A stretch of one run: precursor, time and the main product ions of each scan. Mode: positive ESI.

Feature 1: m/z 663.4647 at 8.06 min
622.039  2,
663.467  100

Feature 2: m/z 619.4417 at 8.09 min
125.990  2,
246.921  2,
269.935  2,
287.949  3,
289.941  3,
290.927  4,
291.938  3,
292.920  3,
309.947  2,
329.953  2,
331.955  11,
333.950  3,
349.960  2,
351.959  5,
353.956  4,
371.971  2,
373.964  3,
391.976  2,
393.970  13,
411.984  2,
413.978  12,
415.968  11,
416.961  2,
455.987  18,
457.982  6,
475.995  20,
477.992  32,
478.988  3,
520.005  3,
540.006  86,
541.010  6,
558.017  31,
559.015  3,
619.439  100

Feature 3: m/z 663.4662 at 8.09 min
622.039  3,
663.466  100

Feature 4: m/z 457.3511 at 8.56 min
457.224  5,
457.350  100

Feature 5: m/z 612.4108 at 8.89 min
505.328  5,
612.413  100

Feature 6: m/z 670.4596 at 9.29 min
117.094  6,
155.015  5,
575.506  16,
667.410  6,
667.458  9,
670.455  100

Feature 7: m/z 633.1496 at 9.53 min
223.063  8,
224.063  5,
225.045  8,
227.042  5,
269.000  2,
285.009  7,
286.012  5,
287.006  7,
299.066  7,
300.062  7,
301.061  9,
302.052  2,
355.069  9,
356.070  10,
357.069  23,
358.072  8,
361.024  4,
373.102  5,
431.081  2,
633.149  100

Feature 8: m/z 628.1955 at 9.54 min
73.049  11,
91.058  3,
149.041  4,
167.053  6,
207.036  4,
223.065  48,
224.068  8,
225.043  18,
226.045  9,
267.000  4,
281.050  10,
285.009  34,
286.013  8,
287.006  9,
297.085  7,
299.062  51,
300.062  14,
301.062  5,
303.026  7,
355.071  100,
356.070  26,
357.066  16,
358.072  3,
359.030  30,
360.031  16,
361.014  4,
371.102  24,
372.107  6,
373.083  10,
429.092  7,
430.084  5,
625.038  6

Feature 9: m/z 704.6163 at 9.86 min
95.086  5,
184.072  7,
603.531  9,
604.538  6,
690.633  4,
704.619  100

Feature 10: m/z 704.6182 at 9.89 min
184.057  3,
184.076  6,
308.294  3,
603.528  11,
604.535  6,
605.546  4,
704.616  100

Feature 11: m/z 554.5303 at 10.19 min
105.071  35,
106.075  4,
122.098  32,
125.095  4,
551.369  4,
551.636  21,
552.634  4,
554.530  100

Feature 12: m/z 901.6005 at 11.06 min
87.045  5,
200.122  3,
417.241  3,
533.332  3,
576.481  3,
603.525  3,
649.416  3,
707.457  3,
765.495  3,
823.545  3,
859.085  3,
899.630  6,
899.712  3,
899.769  4,
899.963  5,
901.596  100

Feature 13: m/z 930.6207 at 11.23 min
99.080  4,
475.286  3,
591.374  3,
592.379  2,
649.415  3,
765.489  2,
823.538  3,
877.667  2,
877.730  5,
878.723  3,
928.161  2,
928.625  3,
928.665  3,
928.886  2,
930.617  100

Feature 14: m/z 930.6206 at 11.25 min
87.044  5,
157.122  3,
417.248  4,
533.328  5,
575.510  4,
591.374  5,
599.501  4,
649.415  7,
707.470  4,
765.493  4,
877.724  9,
927.768  4,
928.143  3,
928.640  5,
930.621  100

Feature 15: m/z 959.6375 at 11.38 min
87.047  3,
115.074  3,
200.116  3,
475.285  2,
649.414  3,
707.455  4,
823.530  3,
873.069  3,
877.734  2,
881.575  2,
957.158  3,
957.655  4,
959.641  100

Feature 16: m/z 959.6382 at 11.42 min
287.179  3,
649.412  4,
707.452  4,
765.504  5,
766.497  3,
823.539  5,
881.577  2,
957.156  5,
957.651  3,
959.640  100

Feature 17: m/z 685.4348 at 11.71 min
685.433  100

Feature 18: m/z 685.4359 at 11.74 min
496.269  1,
685.436  100

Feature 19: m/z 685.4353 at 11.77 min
685.435  100

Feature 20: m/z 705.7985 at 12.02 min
423.766  9,
475.283  9,
510.330  5,
551.330  5,
607.392  7,
690.131  10,
690.464  5,
690.804  6,
704.268  5,
705.801  100

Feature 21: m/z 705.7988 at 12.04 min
495.258  4,
539.346  7,
690.133  5,
690.478  6,
690.799  7,
705.800  100

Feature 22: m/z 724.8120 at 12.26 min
607.383  9,
685.437  45,
686.441  24,
709.486  7,
710.136  6,
710.483  6,
721.492  9,
724.815  100

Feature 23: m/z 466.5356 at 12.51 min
242.284  6,
466.535  100

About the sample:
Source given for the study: food metagenome
Acquired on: maXis
Method: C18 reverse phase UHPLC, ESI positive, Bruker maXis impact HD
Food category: food_source_plant
Material: Black_brown_or_Bayo_beans_dry_cooked_NS_as_to_fat_added_in_cooking
Extract: ethanol-water (19:1)
Setting: solid material, frozen
Title: GFOP - Food - Beverage - Data set 1
Repository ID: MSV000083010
